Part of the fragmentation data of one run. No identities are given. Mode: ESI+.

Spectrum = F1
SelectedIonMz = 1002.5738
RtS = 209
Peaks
213.1369 <9>,
217.1120 <7>,
229.1336 <25>,
245.1095 <9>,
286.1621 <9>,
376.2125 <7>,
383.2193 <100>,
384.2229 <19>,
399.1940 <7>,
408.1837 <7>,
627.3486 <40>,
628.3502 <16>,
790.4161 <14>,
1002.5681 <18>

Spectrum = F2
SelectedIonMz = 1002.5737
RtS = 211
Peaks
136.0445 <9>,
213.1375 <11>,
217.1120 <10>,
229.1337 <24>,
245.1122 <8>,
286.1616 <10>,
383.2195 <100>,
384.2243 <21>,
530.2939 <8>,
627.3521 <44>,
628.3511 <18>,
790.4235 <13>,
791.4228 <8>,
1002.5724 <30>

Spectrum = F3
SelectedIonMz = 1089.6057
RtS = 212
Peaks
201.1014 <12>,
229.1337 <25>,
245.1082 <7>,
300.1771 <18>,
383.2196 <100>,
384.2222 <18>,
463.2484 <10>,
530.2900 <7>,
627.3505 <51>,
628.3522 <24>,
707.3771 <10>,
790.4193 <13>,
791.4213 <7>,
1089.6034 <24>

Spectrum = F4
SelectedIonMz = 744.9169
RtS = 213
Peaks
70.0214 <18>,
169.1068 <58>,
170.1109 <15>,
197.1035 <17>,
229.1333 <100>,
230.1366 <17>,
244.1117 <9>,
310.2003 <8>,
338.1242 <46>,
391.1820 <8>,
409.1974 <35>,
437.1935 <56>,
438.1961 <18>,
622.0315 <8>

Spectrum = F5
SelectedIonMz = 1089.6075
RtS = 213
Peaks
201.0998 <6>,
229.1357 <10>,
245.1039 <6>,
286.1571 <9>,
300.1759 <16>,
383.2189 <100>,
384.2215 <24>,
463.2526 <9>,
627.3499 <45>,
628.3524 <12>,
629.3542 <6>,
707.3775 <18>,
790.4246 <16>,
1089.6024 <19>

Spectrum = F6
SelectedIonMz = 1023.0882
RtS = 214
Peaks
263.1227 <18>,
264.1228 <4>,
340.1519 <3>,
342.1681 <4>,
360.1810 <100>,
361.1836 <26>,
362.1903 <3>,
453.2469 <6>,
459.2505 <4>,
635.3512 <3>,
636.3434 <5>,
653.3621 <15>,
654.3624 <4>,
834.4811 <4>

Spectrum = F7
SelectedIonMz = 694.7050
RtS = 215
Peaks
70.0214 <12>,
72.0368 <9>,
200.1143 <39>,
228.1125 <11>,
245.0946 <100>,
246.0951 <9>,
342.1670 <23>,
360.1790 <14>,
427.2617 <13>,
455.2626 <18>,
486.2681 <10>,
583.3240 <38>,
584.3225 <12>,
638.3486 <12>

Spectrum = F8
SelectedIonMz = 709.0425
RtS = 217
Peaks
70.0208 <21>,
86.0560 <20>,
141.0709 <18>,
155.0901 <24>,
183.0869 <15>,
183.1224 <18>,
200.1165 <100>,
211.1201 <12>,
228.1114 <18>,
229.1321 <16>,
245.0925 <14>,
633.0001 <21>,
633.3305 <22>,
633.6677 <14>

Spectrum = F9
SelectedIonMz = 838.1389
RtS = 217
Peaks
226.0966 <8>,
245.0938 <100>,
246.0977 <8>,
340.1483 <12>,
342.1700 <12>,
453.2382 <17>,
455.2598 <12>,
555.3244 <7>,
583.3221 <39>,
584.3278 <14>,
638.3479 <7>,
653.3618 <16>,
654.3651 <9>,
827.4343 <14>

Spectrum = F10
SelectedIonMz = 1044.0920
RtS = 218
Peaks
245.0940 <100>,
246.0996 <9>,
342.1698 <6>,
355.1483 <6>,
455.2636 <8>,
583.3251 <34>,
584.3286 <7>,
638.3472 <4>,
827.4318 <28>,
828.4373 <13>,
829.4310 <5>,
926.5084 <4>,
1032.6254 <5>,
1033.6301 <5>

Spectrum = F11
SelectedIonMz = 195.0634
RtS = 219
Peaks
68.9997 <3>,
70.0207 <3>,
83.0196 <8>,
98.0217 <3>,
109.0032 <7>,
110.0349 <25>,
123.0090 <18>,
124.0782 <2>,
132.9264 <4>,
138.0346 <100>,
139.0384 <4>,
150.9387 <2>,
154.0436 <5>,
195.0640 <21>

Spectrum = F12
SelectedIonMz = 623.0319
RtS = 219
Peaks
289.9282 <9>,
331.9407 <14>,
351.9500 <9>,
393.9622 <25>,
413.9690 <17>,
415.9638 <14>,
455.9817 <20>,
457.9782 <6>,
475.9879 <26>,
477.9845 <42>,
540.0032 <94>,
541.0051 <10>,
558.0149 <34>,
623.0311 <100>

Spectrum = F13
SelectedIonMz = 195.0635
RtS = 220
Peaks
70.0213 <3>,
83.0196 <10>,
98.0221 <4>,
109.0035 <5>,
110.0353 <32>,
111.0204 <2>,
123.0086 <21>,
124.0786 <2>,
132.9252 <2>,
138.0346 <100>,
139.0378 <6>,
150.9397 <2>,
154.0439 <5>,
195.0624 <21>

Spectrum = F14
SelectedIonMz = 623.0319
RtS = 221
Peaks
289.9284 <7>,
331.9420 <12>,
351.9497 <10>,
393.9612 <22>,
413.9696 <15>,
415.9653 <13>,
455.9823 <19>,
457.9775 <7>,
475.9886 <23>,
477.9845 <43>,
540.0031 <100>,
541.0068 <11>,
558.0146 <33>,
623.0316 <94>

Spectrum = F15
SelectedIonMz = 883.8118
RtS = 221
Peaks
173.1007 <42>,
198.1004 <21>,
226.0974 <68>,
227.0818 <32>,
340.1501 <92>,
341.1534 <23>,
344.1703 <100>,
425.2448 <30>,
453.2408 <73>,
454.2423 <34>,
653.3598 <25>,
816.7679 <21>,
817.1033 <43>,
817.4393 <36>

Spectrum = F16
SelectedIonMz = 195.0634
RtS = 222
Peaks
69.0006 <3>,
70.0204 <3>,
83.0189 <8>,
98.0221 <3>,
109.0036 <5>,
110.0352 <31>,
123.0088 <18>,
124.0121 <2>,
132.9253 <4>,
138.0347 <100>,
139.0369 <7>,
150.9387 <3>,
154.0437 <5>,
195.0628 <23>

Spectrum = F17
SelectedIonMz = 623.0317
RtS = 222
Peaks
289.9278 <8>,
331.9417 <11>,
351.9479 <8>,
393.9612 <22>,
413.9693 <14>,
415.9645 <14>,
455.9814 <17>,
457.9782 <7>,
475.9885 <21>,
477.9840 <36>,
540.0031 <100>,
541.0057 <10>,
558.0143 <31>,
623.0313 <89>

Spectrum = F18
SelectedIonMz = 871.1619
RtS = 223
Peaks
199.0858 <9>,
227.0824 <29>,
229.0984 <10>,
340.1499 <12>,
342.1649 <16>,
344.1692 <100>,
345.1713 <13>,
453.2393 <26>,
455.2565 <20>,
583.3206 <51>,
584.3218 <24>,
635.3553 <10>,
653.3627 <21>,
654.3685 <12>

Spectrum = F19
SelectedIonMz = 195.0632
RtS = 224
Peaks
68.9998 <2>,
70.0208 <3>,
81.0036 <2>,
83.0189 <7>,
98.0221 <3>,
109.0031 <4>,
110.0351 <24>,
123.0086 <15>,
132.9253 <2>,
138.0347 <100>,
139.0379 <5>,
150.9384 <3>,
154.0435 <4>,
195.0636 <21>

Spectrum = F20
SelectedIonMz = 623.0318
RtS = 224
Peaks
289.9283 <8>,
331.9405 <14>,
351.9489 <9>,
393.9615 <24>,
413.9694 <16>,
415.9643 <13>,
455.9809 <21>,
457.9773 <6>,
475.9883 <22>,
477.9835 <38>,
540.0031 <100>,
541.0067 <10>,
558.0145 <32>,
623.0314 <96>

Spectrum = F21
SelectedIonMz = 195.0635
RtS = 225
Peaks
70.0209 <3>,
83.0196 <11>,
98.0217 <4>,
109.0029 <6>,
110.0348 <30>,
111.0185 <2>,
123.0086 <20>,
124.0784 <2>,
132.9264 <3>,
138.0343 <100>,
139.0379 <6>,
150.9395 <3>,
154.0438 <4>,
195.0636 <26>

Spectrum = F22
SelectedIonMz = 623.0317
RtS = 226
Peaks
289.9280 <8>,
331.9415 <12>,
351.9502 <8>,
393.9618 <23>,
413.9687 <16>,
415.9644 <13>,
455.9816 <21>,
457.9777 <5>,
475.9890 <23>,
477.9845 <39>,
540.0032 <100>,
541.0070 <9>,
558.0151 <34>,
623.0313 <96>

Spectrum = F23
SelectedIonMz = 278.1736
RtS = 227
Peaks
91.0141 <34>,
98.9368 <21>,
105.0334 <48>,
117.0357 <42>,
155.0572 <27>,
178.0509 <24>,
179.0596 <30>,
191.0605 <100>,
203.0618 <29>,
204.0697 <30>,
205.0778 <58>,
218.0878 <54>,
233.1123 <72>,
278.1737 <24>

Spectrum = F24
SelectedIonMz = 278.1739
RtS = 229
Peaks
91.0144 <48>,
105.0329 <63>,
117.0349 <56>,
129.0366 <24>,
155.0561 <33>,
178.0513 <32>,
179.0591 <34>,
191.0608 <100>,
203.0618 <38>,
204.0697 <31>,
205.0773 <55>,
218.0875 <52>,
233.1117 <54>,
278.1736 <25>

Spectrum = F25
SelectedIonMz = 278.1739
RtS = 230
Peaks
91.0142 <42>,
105.0330 <63>,
117.0352 <57>,
155.0560 <43>,
178.0515 <39>,
179.0590 <39>,
191.0610 <100>,
192.0655 <30>,
203.0615 <34>,
204.0686 <38>,
205.0776 <58>,
218.0867 <66>,
233.1127 <54>,
278.1745 <21>

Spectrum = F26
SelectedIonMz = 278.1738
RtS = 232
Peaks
91.0148 <49>,
105.0326 <48>,
117.0347 <62>,
155.0563 <28>,
178.0508 <32>,
179.0603 <35>,
191.0602 <100>,
192.0672 <24>,
203.0623 <31>,
204.0681 <27>,
205.0778 <39>,
218.0879 <65>,
233.1120 <57>,
278.1722 <26>

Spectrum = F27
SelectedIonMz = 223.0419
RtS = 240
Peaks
98.9360 <14>,
110.0326 <10>,
118.9638 <8>,
150.9981 <8>,
169.0062 <20>,
188.9953 <8>,
190.9758 <74>,
191.9785 <7>,
192.9749 <9>,
196.9631 <10>,
207.0094 <65>,
208.9894 <100>,
209.9905 <9>,
214.9646 <7>

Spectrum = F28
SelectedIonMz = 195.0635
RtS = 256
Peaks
83.0190 <10>,
98.0216 <2>,
109.0037 <6>,
110.0350 <26>,
111.0190 <2>,
123.0085 <19>,
132.9265 <3>,
138.0342 <100>,
139.0372 <5>,
154.0438 <4>,
195.0636 <22>

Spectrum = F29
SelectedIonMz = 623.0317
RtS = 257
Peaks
289.9276 <7>,
331.9412 <16>,
351.9493 <12>,
393.9615 <26>,
413.9691 <13>,
415.9647 <14>,
455.9825 <23>,
457.9772 <7>,
475.9894 <23>,
477.9841 <39>,
540.0035 <98>,
541.0064 <10>,
558.0148 <34>,
623.0309 <100>

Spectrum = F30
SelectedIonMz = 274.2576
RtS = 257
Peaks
88.0365 <9>,
98.9377 <22>,
106.0496 <5>,
116.9494 <5>,
163.0507 <5>,
179.0614 <6>,
191.0609 <8>,
256.2446 <18>,
274.2566 <100>

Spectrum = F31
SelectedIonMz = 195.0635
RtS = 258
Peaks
69.0006 <3>,
70.0209 <3>,
83.0196 <11>,
98.0220 <3>,
109.0034 <5>,
110.0356 <25>,
123.0085 <21>,
132.9258 <3>,
138.0344 <100>,
139.0368 <7>,
150.9392 <3>,
154.0439 <4>,
195.0634 <24>

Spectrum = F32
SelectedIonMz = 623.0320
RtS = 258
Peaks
289.9268 <7>,
331.9411 <13>,
351.9490 <11>,
393.9612 <24>,
413.9702 <14>,
415.9647 <17>,
455.9814 <23>,
457.9771 <7>,
475.9885 <23>,
477.9844 <41>,
540.0036 <99>,
541.0069 <11>,
558.0140 <34>,
623.0313 <100>

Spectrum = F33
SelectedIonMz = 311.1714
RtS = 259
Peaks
98.9370 <10>,
111.0089 <14>,
111.0418 <6>,
125.0267 <6>,
134.9631 <6>,
153.0240 <28>,
155.0532 <6>,
181.0260 <5>,
181.0954 <11>,
191.0807 <24>,
209.0951 <100>,
210.0984 <12>,
237.0944 <17>,
303.1093 <5>

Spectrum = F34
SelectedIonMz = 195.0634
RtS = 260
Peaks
68.9997 <2>,
70.0205 <3>,
81.0026 <2>,
83.0191 <9>,
98.0224 <3>,
109.0031 <6>,
110.0356 <29>,
123.0090 <21>,
132.9258 <3>,
138.0346 <100>,
139.0373 <7>,
154.0454 <3>,
195.0632 <27>

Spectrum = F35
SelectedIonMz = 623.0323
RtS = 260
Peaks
290.9115 <7>,
331.9421 <13>,
351.9492 <8>,
393.9612 <24>,
413.9688 <15>,
415.9638 <14>,
455.9817 <21>,
457.9777 <7>,
475.9891 <24>,
477.9846 <40>,
540.0029 <100>,
541.0048 <10>,
558.0145 <36>,
623.0314 <98>

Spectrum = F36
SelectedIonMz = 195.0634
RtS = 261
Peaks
68.9998 <3>,
70.0211 <2>,
83.0192 <10>,
98.0212 <4>,
109.0035 <5>,
110.0351 <30>,
123.0087 <19>,
132.9258 <2>,
138.0347 <100>,
139.0373 <7>,
150.9390 <2>,
154.0439 <4>,
195.0630 <22>

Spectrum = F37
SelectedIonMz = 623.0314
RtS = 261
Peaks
289.9267 <8>,
331.9408 <14>,
351.9500 <9>,
393.9615 <25>,
413.9675 <16>,
415.9652 <15>,
455.9822 <20>,
457.9789 <5>,
475.9880 <22>,
477.9835 <38>,
540.0030 <100>,
541.0052 <11>,
558.0140 <32>,
623.0309 <93>

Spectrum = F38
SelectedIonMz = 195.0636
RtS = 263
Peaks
69.0002 <3>,
70.0202 <2>,
83.0193 <9>,
98.0216 <4>,
109.0041 <5>,
110.0357 <28>,
123.0090 <14>,
138.0345 <100>,
139.0386 <7>,
154.0450 <3>,
195.0636 <23>

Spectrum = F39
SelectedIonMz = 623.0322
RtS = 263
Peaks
289.9276 <6>,
331.9407 <12>,
351.9483 <9>,
393.9618 <24>,
413.9699 <15>,
415.9651 <12>,
455.9827 <19>,
457.9769 <6>,
475.9882 <22>,
477.9847 <33>,
540.0033 <100>,
541.0068 <10>,
558.0149 <33>,
623.0315 <89>

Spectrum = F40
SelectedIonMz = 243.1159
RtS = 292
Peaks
70.0187 <3>,
98.0226 <5>,
98.9377 <100>,
102.9311 <5>,
116.9512 <35>,
120.0458 <15>,
124.0513 <4>,
134.9641 <15>,
152.9765 <3>,
154.0440 <15>,
157.9872 <3>,
172.0862 <4>,
243.1145 <4>

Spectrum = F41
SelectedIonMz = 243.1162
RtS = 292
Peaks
98.0230 <4>,
98.9373 <100>,
99.9412 <6>,
103.0158 <6>,
116.9508 <45>,
120.0480 <15>,
124.0534 <4>,
126.0445 <5>,
134.9642 <20>,
139.9696 <4>,
152.9780 <10>,
154.0448 <17>,
157.9816 <3>,
243.1167 <4>

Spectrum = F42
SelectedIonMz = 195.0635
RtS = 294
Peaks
69.0008 <3>,
70.0204 <2>,
83.0188 <11>,
98.0215 <2>,
109.0029 <8>,
110.0358 <22>,
111.0193 <3>,
123.0088 <20>,
138.0347 <100>,
139.0372 <7>,
154.0450 <3>,
195.0634 <25>

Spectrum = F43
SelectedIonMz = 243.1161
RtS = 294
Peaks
97.9517 <5>,
98.0206 <4>,
98.9374 <100>,
100.9422 <5>,
116.9510 <54>,
117.9517 <4>,
120.0441 <7>,
124.0533 <5>,
134.9655 <20>,
139.9697 <5>,
152.9795 <10>,
154.0443 <7>,
157.9825 <4>,
243.1200 <6>

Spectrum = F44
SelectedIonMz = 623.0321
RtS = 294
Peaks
289.9292 <6>,
331.9413 <11>,
351.9480 <8>,
353.9448 <5>,
393.9619 <23>,
413.9696 <15>,
415.9639 <12>,
455.9822 <17>,
475.9888 <21>,
477.9843 <39>,
540.0040 <100>,
541.0060 <9>,
558.0146 <33>,
623.0319 <92>

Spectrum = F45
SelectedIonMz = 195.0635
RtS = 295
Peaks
68.9994 <2>,
70.0208 <3>,
83.0187 <6>,
98.0214 <5>,
109.0030 <5>,
110.0356 <30>,
123.0090 <18>,
132.9253 <2>,
138.0346 <100>,
139.0381 <6>,
154.0433 <2>,
195.0632 <23>

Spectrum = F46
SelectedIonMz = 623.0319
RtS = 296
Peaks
289.9266 <8>,
331.9420 <13>,
351.9486 <10>,
393.9619 <23>,
413.9699 <19>,
415.9648 <14>,
455.9822 <23>,
457.9774 <6>,
475.9881 <23>,
477.9840 <36>,
540.0032 <100>,
541.0071 <11>,
558.0147 <33>,
623.0314 <95>

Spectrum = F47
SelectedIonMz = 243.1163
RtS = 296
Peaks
98.0185 <3>,
98.9373 <100>,
116.9505 <46>,
120.0472 <18>,
134.9651 <20>,
138.9584 <4>,
152.9769 <11>,
154.0461 <19>,
172.0839 <5>

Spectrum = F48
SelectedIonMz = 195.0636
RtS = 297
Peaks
70.0204 <2>,
83.0196 <9>,
98.0232 <3>,
109.0040 <5>,
110.0352 <27>,
111.0203 <3>,
123.0089 <16>,
132.9244 <2>,
138.0344 <100>,
139.0357 <5>,
153.0358 <3>,
154.0440 <4>,
195.0632 <22>

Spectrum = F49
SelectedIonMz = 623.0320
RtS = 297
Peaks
331.9414 <14>,
351.9486 <10>,
373.9556 <6>,
393.9622 <23>,
413.9676 <13>,
415.9653 <12>,
455.9825 <18>,
457.9769 <7>,
475.9886 <21>,
477.9840 <36>,
540.0030 <100>,
541.0043 <9>,
558.0154 <30>,
623.0317 <85>

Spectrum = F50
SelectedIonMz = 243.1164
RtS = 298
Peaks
98.0208 <7>,
98.9372 <100>,
103.0168 <6>,
116.9507 <35>,
120.0458 <11>,
124.0545 <7>,
134.9641 <23>,
139.9718 <5>,
152.9754 <7>,
154.0447 <9>

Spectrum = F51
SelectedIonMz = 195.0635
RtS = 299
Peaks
83.0191 <8>,
98.0210 <2>,
109.0039 <2>,
110.0347 <31>,
123.0082 <18>,
132.9252 <2>,
138.0344 <100>,
139.0368 <7>,
154.0459 <3>,
195.0629 <19>

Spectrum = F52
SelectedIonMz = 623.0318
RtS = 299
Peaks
289.9282 <7>,
331.9414 <14>,
351.9485 <8>,
393.9617 <24>,
413.9685 <14>,
415.9656 <13>,
455.9821 <23>,
457.9788 <6>,
475.9870 <25>,
477.9843 <44>,
540.0035 <100>,
541.0044 <10>,
558.0145 <30>,
623.0312 <97>

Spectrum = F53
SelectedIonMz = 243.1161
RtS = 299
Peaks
71.9089 <7>,
98.0211 <7>,
98.9373 <100>,
116.9513 <33>,
120.0478 <16>,
124.0538 <10>,
134.9644 <18>,
139.9731 <4>,
152.9765 <12>,
154.0430 <11>,
172.0871 <4>,
175.9948 <6>,
176.9776 <5>

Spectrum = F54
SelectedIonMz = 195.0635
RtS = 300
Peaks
70.0206 <4>,
83.0189 <9>,
98.0224 <3>,
109.0031 <5>,
110.0351 <31>,
111.0190 <3>,
111.0370 <3>,
123.0089 <16>,
132.9247 <2>,
138.0344 <100>,
139.0378 <5>,
150.9383 <3>,
154.0432 <4>,
195.0633 <25>

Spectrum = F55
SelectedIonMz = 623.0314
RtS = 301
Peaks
289.9276 <6>,
331.9417 <13>,
351.9472 <9>,
393.9620 <25>,
413.9689 <15>,
415.9651 <13>,
455.9811 <23>,
457.9788 <6>,
475.9886 <25>,
477.9838 <39>,
540.0029 <100>,
541.0057 <13>,
558.0141 <36>,
623.0313 <95>

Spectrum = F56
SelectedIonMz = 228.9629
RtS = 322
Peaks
86.0583 <65>,
88.0364 <55>,
102.0544 <100>,
149.0508 <40>,
170.0428 <41>,
181.0728 <66>

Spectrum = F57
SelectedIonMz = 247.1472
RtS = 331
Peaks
80.9064 <11>,
98.0214 <6>,
104.9555 <6>,
107.0239 <10>,
120.0465 <13>,
124.0528 <100>,
148.0578 <21>,
153.0364 <5>,
154.0458 <9>,
165.0851 <6>

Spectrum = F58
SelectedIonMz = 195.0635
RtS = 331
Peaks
68.9999 <3>,
70.0211 <3>,
83.0193 <5>,
98.0207 <5>,
109.0029 <5>,
110.0344 <21>,
111.0202 <3>,
123.0089 <17>,
138.0347 <100>,
139.0385 <5>,
154.0433 <5>,
195.0624 <19>

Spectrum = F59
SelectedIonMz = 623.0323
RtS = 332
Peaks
289.9276 <7>,
331.9409 <14>,
351.9478 <11>,
393.9609 <28>,
395.9574 <7>,
413.9694 <14>,
415.9644 <16>,
455.9815 <20>,
475.9898 <27>,
477.9843 <38>,
540.0031 <100>,
541.0068 <10>,
558.0147 <37>,
623.0317 <92>

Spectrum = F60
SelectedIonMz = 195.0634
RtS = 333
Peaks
70.0213 <2>,
83.0194 <11>,
98.0220 <5>,
109.0023 <3>,
110.0356 <37>,
123.0077 <15>,
124.0776 <3>,
138.0342 <100>,
139.0371 <9>,
154.0436 <3>,
195.0633 <21>

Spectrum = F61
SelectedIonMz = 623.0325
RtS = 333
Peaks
289.9286 <7>,
331.9419 <15>,
351.9478 <8>,
393.9628 <25>,
413.9703 <13>,
415.9643 <15>,
455.9828 <20>,
457.9781 <6>,
475.9888 <21>,
477.9841 <39>,
540.0029 <100>,
541.0070 <11>,
558.0158 <33>,
623.0320 <97>

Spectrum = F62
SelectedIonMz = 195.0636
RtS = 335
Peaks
69.0017 <3>,
83.0197 <9>,
97.0004 <3>,
109.0028 <4>,
110.0348 <27>,
111.0195 <3>,
123.0085 <13>,
124.0766 <3>,
132.9264 <2>,
138.0345 <100>,
139.0368 <7>,
153.0355 <3>,
154.0435 <5>,
195.0628 <23>

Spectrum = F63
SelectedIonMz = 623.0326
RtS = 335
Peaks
289.9271 <8>,
331.9417 <14>,
351.9463 <10>,
393.9612 <26>,
413.9680 <16>,
415.9650 <14>,
455.9811 <25>,
457.9775 <8>,
475.9881 <24>,
477.9843 <40>,
540.0040 <100>,
541.0020 <10>,
558.0157 <34>,
623.0308 <88>

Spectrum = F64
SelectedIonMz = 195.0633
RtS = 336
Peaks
68.9979 <2>,
70.0220 <4>,
83.0190 <8>,
98.0212 <5>,
109.0027 <8>,
110.0357 <30>,
123.0097 <17>,
138.0344 <100>,
139.0376 <11>,
154.0453 <7>,
195.0631 <24>

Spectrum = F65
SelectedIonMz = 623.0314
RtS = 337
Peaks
289.9285 <8>,
331.9418 <13>,
351.9457 <10>,
393.9604 <24>,
413.9688 <16>,
415.9641 <15>,
455.9807 <18>,
457.9775 <7>,
475.9891 <24>,
477.9845 <42>,
540.0031 <100>,
541.0068 <10>,
558.0140 <33>,
623.0315 <97>

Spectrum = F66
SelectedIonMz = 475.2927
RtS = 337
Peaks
104.9565 <2>,
147.0866 <3>,
251.0282 <100>,
252.0329 <11>,
269.0374 <4>,
307.0950 <82>,
308.1004 <20>,
363.1611 <64>,
364.1644 <14>,
365.1680 <3>,
419.2236 <2>

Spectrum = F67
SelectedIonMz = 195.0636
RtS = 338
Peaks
70.0210 <4>,
83.0195 <6>,
98.0231 <4>,
107.0131 <3>,
109.0023 <5>,
110.0355 <23>,
111.0202 <3>,
111.0389 <3>,
123.0088 <15>,
124.0789 <3>,
138.0345 <100>,
139.0365 <6>,
154.0447 <5>,
195.0635 <18>

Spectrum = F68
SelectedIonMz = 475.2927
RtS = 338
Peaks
104.9544 <2>,
251.0283 <100>,
252.0306 <13>,
269.0392 <2>,
307.0951 <90>,
308.1001 <19>,
309.1058 <2>,
363.1608 <66>,
364.1658 <14>,
365.1670 <2>,
419.2265 <3>

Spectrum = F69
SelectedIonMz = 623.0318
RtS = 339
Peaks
289.9280 <8>,
331.9410 <12>,
351.9471 <9>,
393.9618 <28>,
413.9694 <17>,
415.9634 <17>,
455.9818 <24>,
457.9771 <8>,
475.9894 <26>,
477.9839 <43>,
540.0043 <100>,
541.0066 <10>,
558.0151 <32>,
623.0317 <94>

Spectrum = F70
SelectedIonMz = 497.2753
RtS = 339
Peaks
104.9549 <12>,
128.9237 <2>,
186.9685 <9>,
268.9794 <3>,
353.0795 <2>,
385.1423 <4>,
441.2103 <29>,
442.2138 <9>,
497.2751 <100>

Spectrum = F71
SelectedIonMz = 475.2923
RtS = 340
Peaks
104.9546 <3>,
186.9697 <2>,
251.0277 <100>,
252.0321 <15>,
253.0346 <3>,
269.0412 <2>,
307.0955 <74>,
308.0990 <16>,
363.1612 <51>,
364.1612 <10>

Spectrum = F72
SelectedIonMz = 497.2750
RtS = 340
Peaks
104.9540 <15>,
182.9220 <3>,
186.9695 <24>,
264.9361 <4>,
268.9836 <3>,
385.1430 <5>,
441.2101 <37>,
442.2057 <4>,
443.2164 <3>,
497.2738 <100>

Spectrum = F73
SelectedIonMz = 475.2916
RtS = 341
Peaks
104.9540 <5>,
172.9507 <2>,
186.9672 <2>,
228.9673 <2>,
251.0279 <100>,
252.0310 <11>,
307.0955 <86>,
308.0983 <13>,
325.1071 <4>,
363.1611 <73>,
364.1653 <17>,
365.1653 <3>,
381.1686 <2>,
419.2253 <4>

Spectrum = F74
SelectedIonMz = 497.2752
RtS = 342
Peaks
104.9551 <29>,
172.9521 <5>,
182.9250 <6>,
186.9706 <21>,
200.9392 <5>,
254.9670 <4>,
264.9362 <5>,
268.9794 <4>,
385.1401 <5>,
441.2122 <28>,
442.2120 <9>,
497.2739 <100>

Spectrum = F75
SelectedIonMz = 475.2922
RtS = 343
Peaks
104.9564 <3>,
172.9528 <3>,
174.9885 <2>,
186.9706 <2>,
228.9630 <2>,
251.0280 <100>,
252.0303 <7>,
307.0951 <72>,
308.0988 <10>,
309.0976 <2>,
363.1611 <51>,
364.1659 <7>,
365.1639 <2>,
419.2292 <2>

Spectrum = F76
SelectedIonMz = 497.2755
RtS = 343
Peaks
104.9549 <21>,
186.9695 <15>,
264.9335 <4>,
441.2083 <27>,
442.2144 <8>,
497.2743 <100>

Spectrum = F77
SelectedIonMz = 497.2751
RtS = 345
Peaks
104.9553 <14>,
182.9271 <7>,
186.9695 <21>,
268.9771 <8>,
309.1035 <4>,
385.1496 <5>,
441.2083 <33>,
442.2116 <13>,
443.2261 <4>,
497.2758 <100>

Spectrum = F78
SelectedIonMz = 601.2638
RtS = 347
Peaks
214.9457 <4>,
228.9623 <12>,
519.2583 <100>,
520.2645 <39>,
521.2629 <7>

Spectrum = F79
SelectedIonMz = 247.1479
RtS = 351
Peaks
82.9039 <4>,
83.0190 <9>,
98.0229 <4>,
120.0463 <10>,
124.0530 <100>,
148.0582 <25>,
149.0329 <5>,
154.0426 <9>,
165.0833 <6>

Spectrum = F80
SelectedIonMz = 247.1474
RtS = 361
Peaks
80.9068 <4>,
107.0254 <10>,
120.0454 <13>,
124.0531 <100>,
148.0574 <24>,
154.0434 <8>,
165.0842 <4>

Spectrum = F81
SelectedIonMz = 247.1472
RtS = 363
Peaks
83.0191 <6>,
107.0256 <11>,
120.0462 <11>,
124.0532 <100>,
125.0557 <5>,
148.0562 <24>,
154.0460 <4>

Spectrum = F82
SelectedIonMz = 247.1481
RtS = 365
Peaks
82.9031 <6>,
83.0185 <7>,
107.0251 <6>,
120.0464 <10>,
124.0532 <100>,
125.0580 <5>,
148.0562 <28>,
154.0453 <9>,
165.0850 <12>

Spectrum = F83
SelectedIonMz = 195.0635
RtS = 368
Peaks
83.0189 <10>,
97.0021 <2>,
98.0231 <4>,
109.0024 <4>,
110.0343 <28>,
111.0167 <2>,
123.0091 <21>,
138.0344 <100>,
139.0370 <6>,
154.0453 <5>,
195.0627 <27>

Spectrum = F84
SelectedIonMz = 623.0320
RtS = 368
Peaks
289.9286 <7>,
331.9413 <11>,
351.9478 <8>,
393.9617 <24>,
413.9676 <13>,
415.9661 <15>,
455.9824 <23>,
457.9767 <8>,
475.9880 <25>,
477.9858 <45>,
540.0037 <96>,
541.0068 <14>,
558.0148 <35>,
623.0320 <100>

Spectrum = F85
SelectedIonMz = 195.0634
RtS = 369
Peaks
68.9997 <3>,
70.0183 <2>,
83.0189 <7>,
98.0219 <3>,
109.0028 <3>,
110.0350 <24>,
111.0398 <3>,
123.0089 <14>,
138.0345 <100>,
139.0378 <5>,
195.0636 <16>

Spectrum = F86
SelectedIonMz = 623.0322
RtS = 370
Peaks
228.9629 <11>,
331.9399 <14>,
351.9489 <10>,
393.9623 <27>,
413.9680 <17>,
415.9648 <11>,
455.9831 <20>,
457.9744 <8>,
475.9903 <22>,
477.9854 <41>,
540.0027 <97>,
541.0048 <10>,
558.0140 <35>,
623.0309 <100>

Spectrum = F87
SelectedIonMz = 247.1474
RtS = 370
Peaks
83.0212 <4>,
107.0259 <7>,
120.0466 <6>,
124.0538 <100>,
148.0565 <20>,
154.0438 <5>,
165.0880 <12>

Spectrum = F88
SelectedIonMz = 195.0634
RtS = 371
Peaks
70.0205 <3>,
83.0185 <8>,
98.0215 <5>,
100.0368 <2>,
109.0029 <6>,
110.0351 <26>,
123.0093 <22>,
136.0195 <2>,
138.0346 <100>,
139.0372 <9>,
153.0367 <2>,
154.0435 <4>,
169.1049 <3>,
195.0638 <16>

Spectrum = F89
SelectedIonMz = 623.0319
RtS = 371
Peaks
228.9626 <9>,
289.9278 <8>,
331.9415 <12>,
351.9493 <11>,
393.9610 <21>,
413.9696 <14>,
415.9636 <14>,
455.9811 <19>,
475.9902 <26>,
477.9846 <40>,
540.0032 <100>,
541.0036 <9>,
558.0162 <30>,
623.0317 <89>

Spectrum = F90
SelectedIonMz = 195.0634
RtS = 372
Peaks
70.0210 <3>,
98.0202 <3>,
109.0015 <7>,
110.0360 <16>,
123.0092 <16>,
138.0346 <100>,
139.0391 <6>,
154.0437 <6>,
195.0619 <26>

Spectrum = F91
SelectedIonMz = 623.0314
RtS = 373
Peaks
228.9618 <8>,
289.9277 <9>,
331.9415 <11>,
351.9494 <8>,
393.9605 <23>,
413.9705 <15>,
415.9644 <12>,
455.9811 <25>,
475.9863 <25>,
477.9839 <37>,
540.0035 <100>,
541.0059 <9>,
558.0144 <29>,
623.0322 <87>

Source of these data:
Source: Paenibacillus
Acquired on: impact HD
Sample: material: bacterial culture extract; medium: BHI; time: 96 h
Study: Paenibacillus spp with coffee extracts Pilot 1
